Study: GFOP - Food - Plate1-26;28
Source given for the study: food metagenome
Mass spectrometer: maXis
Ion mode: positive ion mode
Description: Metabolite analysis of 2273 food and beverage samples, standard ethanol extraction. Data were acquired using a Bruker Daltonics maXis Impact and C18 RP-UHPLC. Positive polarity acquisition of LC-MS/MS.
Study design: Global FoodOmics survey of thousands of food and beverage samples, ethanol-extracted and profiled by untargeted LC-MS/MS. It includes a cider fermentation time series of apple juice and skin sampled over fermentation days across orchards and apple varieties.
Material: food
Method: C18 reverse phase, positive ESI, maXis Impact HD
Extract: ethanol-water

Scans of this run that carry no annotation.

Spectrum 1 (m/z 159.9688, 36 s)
Top (over 50%): 113.0292
High (20 to 50%): 158.0267, 112.0215
Mid (5 to 20%): 140.0167, 115.0256, 114.0324, 114.0152
Low (up to 5%): 141.0202, 85.0124, 72.0045, 70.9942

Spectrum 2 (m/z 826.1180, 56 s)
Top (over 50%): 622.0292
High (20 to 50%): 188.0704
Mid (5 to 20%): 623.0331, 205.0965
Low (up to 5%): 644.0184, 624.0359, 203.0517

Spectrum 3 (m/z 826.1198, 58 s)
Top (over 50%): 622.0297
High (20 to 50%): 188.0703
Mid (5 to 20%): 623.0279, 205.0955, 203.0526
Low (up to 5%): 644.0015, 624.0304, 621.9417, 206.0976, 189.0743

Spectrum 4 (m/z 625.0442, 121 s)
Top (over 50%): 622.0289
Mid (5 to 20%): 623.0317, 540.0057
Low (up to 5%): 558.0148, 477.9890, 455.9880, 393.9712

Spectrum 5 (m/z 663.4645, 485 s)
Top (over 50%): 663.4653
Mid (5 to 20%): 622.0256

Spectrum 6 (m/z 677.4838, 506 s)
Top (over 50%): 677.4838
Low (up to 5%): 184.0732

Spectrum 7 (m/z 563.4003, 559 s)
Top (over 50%): 328.1144, 278.2852, 250.2531
High (20 to 50%): 508.1768, 490.1702, 310.1077, 279.2907, 251.2556, 184.0732
Mid (5 to 20%): 554.3887, 509.1819, 388.1399, 329.1190, 296.2933, 282.2780, 268.2620, 238.2577, 124.9991

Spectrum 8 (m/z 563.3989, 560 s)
Top (over 50%): 328.1166, 278.2853, 250.2536
High (20 to 50%): 508.1801, 490.1722, 251.2568, 184.0726
Mid (5 to 20%): 509.1812, 491.1766, 472.1607, 329.1195, 310.1060, 282.2831, 279.2854, 268.2595, 264.2687, 125.0004, 104.1079

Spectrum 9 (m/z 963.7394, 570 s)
Top (over 50%): 963.7401, 328.1154
Mid (5 to 20%): 961.7356, 961.6943, 946.7264, 945.7250, 797.6277, 796.6182, 737.5474, 329.1172, 310.1040, 250.2511, 184.0747, 104.1078
Low (up to 5%): 947.7332

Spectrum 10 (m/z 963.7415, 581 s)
Top (over 50%): 963.7365
High (20 to 50%): 328.1162
Mid (5 to 20%): 961.7228, 946.7258, 945.7249, 796.6156, 329.1153, 310.0993, 184.0742, 104.1063
Low (up to 5%): 886.6470, 798.6314, 797.6304, 737.5485, 250.2546

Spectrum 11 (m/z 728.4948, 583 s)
Top (over 50%): 728.4973
Mid (5 to 20%): 184.0747

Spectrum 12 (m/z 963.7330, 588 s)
Top (over 50%): 963.7365, 328.1150
Mid (5 to 20%): 961.7231, 946.7296, 945.7293, 797.6196, 796.6136, 329.1145, 310.1038, 184.0721, 104.1070
Low (up to 5%): 947.7487, 887.6683, 886.6562, 738.5387, 737.5449, 250.2576

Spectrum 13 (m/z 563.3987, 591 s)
Top (over 50%): 328.1161, 250.2509
High (20 to 50%): 310.1072, 278.2850, 184.0742
Mid (5 to 20%): 508.1755, 490.1679, 472.1539, 329.1202, 310.3106, 279.2860, 268.2621, 266.2880, 264.2666, 251.2540, 185.0783, 125.0009, 104.1066

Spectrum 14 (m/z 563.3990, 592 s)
Top (over 50%): 328.1166, 250.2534
High (20 to 50%): 508.1820, 490.1673, 310.1021, 278.2829, 184.0742
Mid (5 to 20%): 509.1777, 491.1596, 472.1593, 329.1249, 310.3152, 282.2789, 279.2895, 268.2643, 264.2663, 251.2554, 104.1051

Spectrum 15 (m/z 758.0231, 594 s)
Top (over 50%): 758.0192, 184.0736
Mid (5 to 20%): 619.6017, 367.3208, 185.0763
Low (up to 5%): 756.5111, 620.6060, 369.3322, 368.3234, 307.3043, 233.1776

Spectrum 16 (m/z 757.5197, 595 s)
Top (over 50%): 757.5179, 184.0740
Mid (5 to 20%): 619.6038, 447.3010, 367.3178
Low (up to 5%): 620.6100, 617.5909, 368.3315, 185.0775

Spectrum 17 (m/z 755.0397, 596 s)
Top (over 50%): 184.0741
High (20 to 50%): 367.3157
Mid (5 to 20%): 619.5999, 389.2544

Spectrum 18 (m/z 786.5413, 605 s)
Top (over 50%): 184.0730
High (20 to 50%): 786.5399
Mid (5 to 20%): 605.5503, 367.3210
Low (up to 5%): 645.6164, 603.5337, 601.5196, 368.3154, 324.2952, 293.2829, 185.0771, 117.0909

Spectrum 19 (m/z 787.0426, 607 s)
Top (over 50%): 787.0410, 184.0733
Mid (5 to 20%): 785.5298, 505.3394, 367.3210
Low (up to 5%): 737.5069, 605.5392, 603.5317, 447.2762, 389.2470, 368.3301, 324.2899, 293.2858, 284.8192, 185.0764, 155.0113, 117.0914, 88.0413

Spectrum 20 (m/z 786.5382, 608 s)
Top (over 50%): 786.5386, 184.0730
Mid (5 to 20%): 367.3207
Low (up to 5%): 646.6110, 621.4225, 605.5537, 604.5385, 603.5270, 505.3348, 447.2959, 389.2563, 368.3239, 337.1000, 324.2898, 185.0745, 175.1275, 157.1057, 125.0008

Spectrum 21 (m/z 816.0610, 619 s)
Top (over 50%): 816.0616
Mid (5 to 20%): 814.5527, 184.0744
Low (up to 5%): 795.5598, 737.5120, 679.4664, 505.3319, 448.3028, 447.2968, 389.2510

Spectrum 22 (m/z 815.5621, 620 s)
Top (over 50%): 815.5590
High (20 to 50%): 184.0746
Low (up to 5%): 737.5088, 621.4200, 505.3377, 448.3003, 447.2868, 389.2505, 190.9015, 117.0895

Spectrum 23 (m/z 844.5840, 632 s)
Top (over 50%): 844.5783
Mid (5 to 20%): 505.3318, 184.0740
Low (up to 5%): 737.4939, 563.3720, 447.2996, 389.2523, 186.1231, 157.1064

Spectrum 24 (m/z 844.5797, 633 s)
Top (over 50%): 844.5816
Mid (5 to 20%): 186.1228, 184.0747
Low (up to 5%): 737.5071, 679.4583, 621.4056, 447.2996, 284.8132, 190.9040, 175.1297, 157.1252, 117.0906

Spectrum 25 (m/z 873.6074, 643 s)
Top (over 50%): 873.6000
Mid (5 to 20%): 562.4838
Low (up to 5%): 679.4796, 679.4380, 621.4161, 505.3306, 447.2933, 389.2545, 313.2021, 190.9048, 117.0922

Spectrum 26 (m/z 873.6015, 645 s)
Top (over 50%): 873.6003
Mid (5 to 20%): 190.9020
Low (up to 5%): 795.5519, 737.4973, 679.4567, 505.3280, 447.2955, 389.2537, 371.2377, 157.1090

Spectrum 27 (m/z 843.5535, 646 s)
Top (over 50%): 843.5526
Mid (5 to 20%): 190.8997, 184.0701
Low (up to 5%): 649.4133

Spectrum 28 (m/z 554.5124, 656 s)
Top (over 50%): 264.2682
High (20 to 50%): 265.2717, 252.2704
Mid (5 to 20%): 551.6321, 551.3497, 283.2825, 282.2775
Low (up to 5%): 552.3518, 536.5043, 518.5098, 253.2677

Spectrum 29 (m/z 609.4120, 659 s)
Top (over 50%): 609.7474, 609.4106

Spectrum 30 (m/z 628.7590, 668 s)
Top (over 50%): 628.7567
Mid (5 to 20%): 389.2481
Low (up to 5%): 190.9026, 158.9608

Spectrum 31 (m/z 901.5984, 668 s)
Top (over 50%): 901.5966
Low (up to 5%): 899.1157, 707.4565

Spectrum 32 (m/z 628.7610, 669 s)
Top (over 50%): 628.7592
Low (up to 5%): 621.4171, 585.5257, 505.3372, 389.2568, 380.2448, 371.2497, 117.0925, 80.9489

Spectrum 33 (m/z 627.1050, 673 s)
Top (over 50%): 624.0335
Mid (5 to 20%): 625.0335, 623.0342, 496.3318, 467.3084, 447.2917, 389.2483

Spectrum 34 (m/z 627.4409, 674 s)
Top (over 50%): 624.0388
Mid (5 to 20%): 625.0436, 623.0353, 621.4201, 563.3755, 541.9989, 447.2828, 371.2415

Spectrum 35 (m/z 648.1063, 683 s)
Top (over 50%): 648.1046
Low (up to 5%): 621.4190, 505.3521

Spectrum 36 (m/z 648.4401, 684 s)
Top (over 50%): 648.4404
Low (up to 5%): 621.4205, 496.3315, 447.2881, 409.2659, 175.1327

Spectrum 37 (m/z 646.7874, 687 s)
Top (over 50%): 632.4432, 621.4193, 447.2911, 409.2621, 389.2526
High (20 to 50%): 622.4155, 467.8081, 175.1322

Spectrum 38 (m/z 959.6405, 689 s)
Top (over 50%): 959.6395
Mid (5 to 20%): 707.4612
Low (up to 5%): 957.6584, 957.1476, 765.5026, 649.4272, 591.3664, 475.2909, 157.1200, 115.0761, 99.0793

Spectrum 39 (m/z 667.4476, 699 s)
Top (over 50%): 667.4501
Low (up to 5%): 652.0994, 651.7567, 621.4164, 591.3823, 563.3658, 539.3486, 475.3012, 394.7397

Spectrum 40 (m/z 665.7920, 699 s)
Top (over 50%): 651.7595, 621.3928, 475.2892, 423.2683, 313.1964, 158.9638, 87.0454

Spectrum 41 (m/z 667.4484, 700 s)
Top (over 50%): 667.4487
Low (up to 5%): 651.7669, 651.4301, 649.4143, 592.3713, 591.3771, 563.3760, 533.3331, 481.3037, 475.2888, 447.2969, 389.2488, 226.9540, 203.1284, 186.1231, 90.9743, 87.0455

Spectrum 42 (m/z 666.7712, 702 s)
Top (over 50%): 666.7715
Mid (5 to 20%): 652.1182, 651.4304, 612.4116, 563.3761, 467.3103, 438.2960, 417.2473, 409.2639, 389.2583, 380.2417
Low (up to 5%): 651.7585, 621.4135, 591.3634, 467.8080, 452.2870, 313.1974, 117.0898

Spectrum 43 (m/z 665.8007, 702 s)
Top (over 50%): 651.7647, 563.3785, 525.3477, 496.3346, 481.8267, 438.2874, 423.2672, 417.2506, 380.2469, 226.9523, 175.1316, 87.0457

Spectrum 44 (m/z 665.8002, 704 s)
Top (over 50%): 651.7696, 563.3801, 505.3428, 496.3399, 475.2859, 467.8141, 452.2854, 447.2938, 438.2870, 389.2557, 313.2034, 226.9508, 158.9639
High (20 to 50%): 651.4332, 423.2623

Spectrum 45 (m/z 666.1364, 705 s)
Top (over 50%): 496.3329, 447.2925, 158.9648
High (20 to 50%): 651.7657, 632.0737, 621.4115, 554.3661, 533.3255, 467.3055, 380.7469, 313.1989, 157.1053

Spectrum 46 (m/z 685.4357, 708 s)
Top (over 50%): 685.4356
Low (up to 5%): 553.3360

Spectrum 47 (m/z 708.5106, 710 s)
Top (over 50%): 663.4550, 607.3915, 551.3290, 495.2673
High (20 to 50%): 664.4605, 608.4017, 552.3358
Mid (5 to 20%): 706.1264, 705.4589, 705.4153, 686.1177, 665.4555, 609.3997, 553.3340, 496.2718, 496.2323, 439.2022

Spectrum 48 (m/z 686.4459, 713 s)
Top (over 50%): 686.4489
Low (up to 5%): 671.4527, 671.1088, 670.7706, 649.4146, 591.3655, 533.3236, 481.3132, 475.2886, 423.2696, 417.2445, 394.2396, 365.2274, 226.9513

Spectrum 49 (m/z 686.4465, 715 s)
Top (over 50%): 686.4487
Low (up to 5%): 671.4443, 671.1241, 670.7750, 651.4270, 539.3434, 481.3077, 475.2831, 452.7876, 452.2823, 423.2681, 417.2475, 409.2805, 394.2430, 380.2474, 87.0417

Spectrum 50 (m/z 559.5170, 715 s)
Top (over 50%): 559.5180
Low (up to 5%): 559.4268, 559.3813

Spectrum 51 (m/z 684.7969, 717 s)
Top (over 50%): 670.7826, 559.5208, 447.2989, 438.2895
High (20 to 50%): 671.7937, 671.4499, 671.1183, 417.2478, 216.9301

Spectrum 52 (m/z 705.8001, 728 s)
Top (over 50%): 705.7963
Mid (5 to 20%): 690.7903, 690.1364, 687.1320, 649.4117, 475.2795
Low (up to 5%): 686.8045, 591.3569, 481.3010, 452.2826

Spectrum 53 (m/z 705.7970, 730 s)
Top (over 50%): 705.7982
Mid (5 to 20%): 690.4713, 481.8073, 481.3019, 417.2498
Low (up to 5%): 690.8013, 690.1260, 533.3309, 226.9509

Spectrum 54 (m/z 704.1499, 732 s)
Top (over 50%): 690.4556, 533.3329, 452.2840, 423.2614
High (20 to 50%): 690.1276, 649.4124, 539.3368, 510.3220, 475.2832, 341.1890

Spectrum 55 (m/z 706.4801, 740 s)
Top (over 50%): 706.4810
Low (up to 5%): 679.4490, 447.2854, 438.2867, 226.9490, 158.9645

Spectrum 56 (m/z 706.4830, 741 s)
Top (over 50%): 706.4847
Low (up to 5%): 447.2979, 438.7887, 409.2650, 389.2538, 186.1243

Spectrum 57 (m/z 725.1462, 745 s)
Top (over 50%): 725.1458
Mid (5 to 20%): 709.4865, 706.4833, 686.4308, 685.4361, 481.3065, 475.2974, 423.2675
Low (up to 5%): 709.8046, 707.4717, 510.3197, 452.2928

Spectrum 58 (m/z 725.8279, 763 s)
Top (over 50%): 725.8287
High (20 to 50%): 685.4327
Mid (5 to 20%): 686.4361, 438.2914

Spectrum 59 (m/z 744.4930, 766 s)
Top (over 50%): 744.4922
Mid (5 to 20%): 741.4331, 725.8343, 158.9668

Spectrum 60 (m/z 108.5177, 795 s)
Top (over 50%): 99.9482, 97.0098
High (20 to 50%): 106.0158, 101.9467, 96.0087, 90.9471, 87.0056, 72.9376, 57.9375
Mid (5 to 20%): 100.9460, 98.9633, 88.0085

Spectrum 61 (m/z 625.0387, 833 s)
Top (over 50%): 622.0289
Mid (5 to 20%): 623.0322, 540.0058
Low (up to 5%): 558.0153, 477.9897, 475.9946
